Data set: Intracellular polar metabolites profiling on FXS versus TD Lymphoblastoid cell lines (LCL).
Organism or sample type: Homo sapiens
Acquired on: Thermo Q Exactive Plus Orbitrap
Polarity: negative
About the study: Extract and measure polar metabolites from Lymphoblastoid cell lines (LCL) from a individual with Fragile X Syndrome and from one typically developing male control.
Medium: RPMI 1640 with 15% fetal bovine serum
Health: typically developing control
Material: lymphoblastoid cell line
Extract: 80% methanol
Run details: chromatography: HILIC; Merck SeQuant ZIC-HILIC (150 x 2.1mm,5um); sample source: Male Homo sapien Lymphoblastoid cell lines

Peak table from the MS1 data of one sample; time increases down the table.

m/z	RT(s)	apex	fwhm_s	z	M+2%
158.081	599	5.2e4	70	-	-
108.044	599	4.4e4	20	-	-
73.028	600	4.1e5	7	-	-
96.975	600	7.3e4	9	-	-
125.060	600	5.6e4	74	-	-
157.115	600	4.8e4	7	-	-
96.965	602	1.7e5	9	-	-
289.116	602	5.7e4	9	-	-
74.023	603	3.3e5	90	-	-
189.051	603	8.0e4	13	-	-
144.066	603	6.0e4	52	-	-
125.899	603	5.1e4	10	-	-
96.976	603	4.9e4	6	-	-
91.029	604	3.5e5	4	-	-
152.001	604	5.7e4	13	-	-
165.077	604	5.6e4	9	-	-
195.992	604	4.9e4	17	-	-
157.116	604	4.5e4	7	-	-
203.057	604	4.3e4	12	-	-
362.051	605	2.5e5	11	1	-
131.034	606	3.0e5	12	-	-
179.019	606	1.3e5	13	-	-
103.002	606	5.7e4	16	-	-
126.018	606	5.3e4	20	-	-
532.843	606	4.7e4	38	-	-
140.071	606	4.7e4	15	-	-
140.034	606	4.5e4	19	-	-
338.989	607	1.0e5	10	-	-
193.994	607	5.2e4	12	-	-
151.076	607	4.6e4	31	-	-
175.035	609	3.2e5	12	-	-
357.000	609	2.3e5	10	1	-
241.012	609	2.1e5	10	1	-
176.926	609	9.4e4	15	-	-
91.029	610	2.4e5	6	-	-
122.028	610	6.9e4	6	-	-
273.013	610	4.4e4	7	-	-
742.070	612	1.0e5	13	-	-
96.974	612	5.3e4	10	-	-
309.507	612	5.3e4	10	-	-
197.118	612	4.5e4	25	-	-
222.008	612	4.7e4	13	-	-
314.906	613	3.3e5	46	-	-
125.899	613	5.3e4	9	-	-
157.129	613	4.8e4	12	-	-
303.084	613	1.8e5	10	1	-
425.081	613	1.2e5	12	-	-
620.021	613	4.2e4	13	1	-
87.007	615	2.4e5	12	-	-
196.894	615	2.1e5	55	-	-
412.883	615	1.9e5	42	-	-
122.019	615	8.8e4	6	-	-
154.974	615	5.1e4	9	-	-
282.963	616	1.7e5	13	-	-
380.016	616	7.0e4	12	-	-
209.030	616	5.9e4	32	-	-
401.061	616	4.2e4	10	-	-
188.046	617	9.0e4	13	-	-
151.062	617	7.6e4	7	-	-
141.055	617	5.1e4	26	-	-
218.068	617	4.9e4	6	-	-
203.057	617	4.6e4	31	-	-
275.089	618	7.1e4	9	1	-
370.979	618	6.5e4	9	-	-
136.051	619	4.5e5	12	-	-
121.040	619	4.5e5	93	-	-
134.035	619	4.4e5	10	-	-
157.051	619	4.1e5	10	-	-
133.051	619	3.8e5	7	-	-
171.067	619	3.7e5	12	-	-
159.067	619	3.7e5	10	-	-
118.040	619	3.6e5	12	-	-
130.040	619	3.4e5	9	-	-
186.078	619	3.1e5	10	-	-
150.066	619	3.1e5	10	-	-
105.045	619	2.7e5	10	-	-
147.067	619	2.6e5	10	-	-
189.078	619	2.3e5	10	-	-
162.066	619	2.2e5	10	-	-
402.011	619	2.2e5	12	1	-
149.046	619	2.0e5	10	-	-
187.062	619	1.8e5	10	-	-
172.062	619	1.8e5	10	-	-
177.077	619	1.8e5	12	-	-
173.046	619	1.7e5	10	-	-
164.046	619	1.5e5	7	-	-
146.035	619	1.5e5	10	-	-
144.056	619	1.4e5	12	-	-
198.078	619	1.4e5	25	-	-
190.073	619	1.3e5	10	-	-
160.051	619	1.3e5	12	-	-
119.024	619	1.3e5	10	-	-
201.078	619	1.3e5	7	-	-
158.046	619	1.2e5	4	-	-
216.089	619	1.2e5	12	-	-
184.062	619	1.2e5	12	-	-
134.071	619	1.1e5	12	-	-
166.061	619	1.1e5	12	-	-
210.078	619	1.1e5	9	-	-
146.071	619	1.1e5	12	-	-
138.066	619	1.1e5	15	-	-
123.019	619	1.1e5	12	-	-
152.046	619	1.1e5	15	-	-
174.067	619	1.0e5	6	-	-
133.040	619	1.0e5	7	-	-
116.024	619	1.0e5	10	-	-
150.030	619	1.0e5	12	-	-
200.057	619	1.0e5	6	-	-
422.070	619	1.0e5	12	1	-
135.055	619	1.0e5	10	-	-
188.057	619	9.8e4	25	-	-
138.030	619	9.5e4	31	-	-
160.062	619	9.3e4	6	-	-
214.073	619	9.1e4	13	-	-
213.089	619	8.9e4	12	-	-
146.054	619	8.9e4	4	-	-
176.046	619	8.8e4	7	-	-
161.082	619	8.6e4	12	-	-
191.057	619	8.6e4	10	-	-
135.030	619	8.6e4	10	-	-
120.019	619	8.5e4	9	-	-
178.061	619	8.2e4	9	-	-
183.067	619	8.2e4	12	-	-
196.062	619	8.1e4	10	-	-
122.019	619	7.8e4	10	-	-
212.094	619	7.7e4	12	-	-
137.046	619	7.4e4	6	-	-
200.094	619	7.4e4	10	-	-
199.062	619	7.3e4	10	-	-
96.055	619	7.2e4	12	-	-
174.078	619	7.2e4	10	-	-
140.046	619	7.1e4	13	-	-
147.030	619	7.1e4	9	-	-
193.072	619	7.1e4	10	-	-
243.100	619	6.9e4	3	-	-
159.030	619	6.7e4	9	-	-
156.056	619	6.7e4	10	-	-
229.084	619	6.7e4	6	-	-
162.078	619	6.6e4	12	-	-
119.060	619	6.6e4	28	-	-
199.073	619	6.5e4	9	-	-
176.057	619	6.3e4	7	-	-
203.093	619	6.3e4	10	-	-
155.035	619	6.3e4	4	-	-
270.019	619	6.2e4	13	-	-
135.019	619	6.2e4	4	-	-
205.073	619	6.0e4	12	-	-
72.992	619	5.7e4	23	-	-
204.089	619	5.6e4	13	-	-
89.013	619	5.6e4	6	-	-
177.041	619	5.4e4	6	-	-
223.073	619	5.0e4	4	-	-
226.073	619	4.9e4	8	-	-
97.003	619	4.9e4	7	-	-
242.105	619	4.7e4	7	-	-
169.051	619	4.7e4	7	-	-
213.078	619	4.7e4	10	-	-
164.082	619	4.6e4	15	-	-
191.093	619	4.6e4	22	-	-
176.082	619	4.5e4	9	-	-
158.071	619	4.5e4	9	-	-
142.040	619	4.4e4	12	-	-
232.979	619	1.3e5	12	-	-
118.997	620	4.2e5	13	-	-
165.077	620	6.0e4	26	-	-
126.019	620	4.3e4	44	-	-
132.867	623	2.6e5	68	-	-
80.964	623	2.0e5	4	-	-
336.888	623	8.5e4	38	-	-
136.862	623	8.2e4	32	-	-
198.917	623	6.6e4	44	-	-
216.916	623	5.2e4	32	-	-
532.827	623	5.0e4	36	-	-
183.138	623	4.9e4	47	-	-
91.029	625	2.4e5	4	-	-
122.019	625	6.9e4	7	-	-
127.014	625	6.4e4	52	-	-
125.899	625	5.5e4	17	-	-
122.035	626	2.3e5	6	-	-
289.068	626	2.1e5	10	1	-
96.965	626	9.1e4	7	-	-
94.003	626	8.1e4	9	-	-
157.116	626	5.6e4	9	-	-
115.014	626	5.2e4	6	-	-
131.035	628	3.6e5	9	-	-
158.046	628	9.9e4	13	-	-
225.999	628	7.1e4	15	-	-
146.054	628	6.5e4	16	-	-
96.976	628	6.2e4	19	-	-
160.062	628	6.1e4	17	-	-
122.030	628	6.0e4	25	-	-
147.030	628	5.9e4	9	-	-
271.058	628	5.7e4	12	1	-
434.852	628	5.7e4	40	1	-
137.046	628	4.8e4	12	-	-
211.073	628	4.5e4	16	-	-
133.065	628	4.3e4	7	-	-
387.035	628	4.6e4	9	-	-
434.865	629	8.8e4	38	-	-
259.013	629	5.7e4	29	-	-
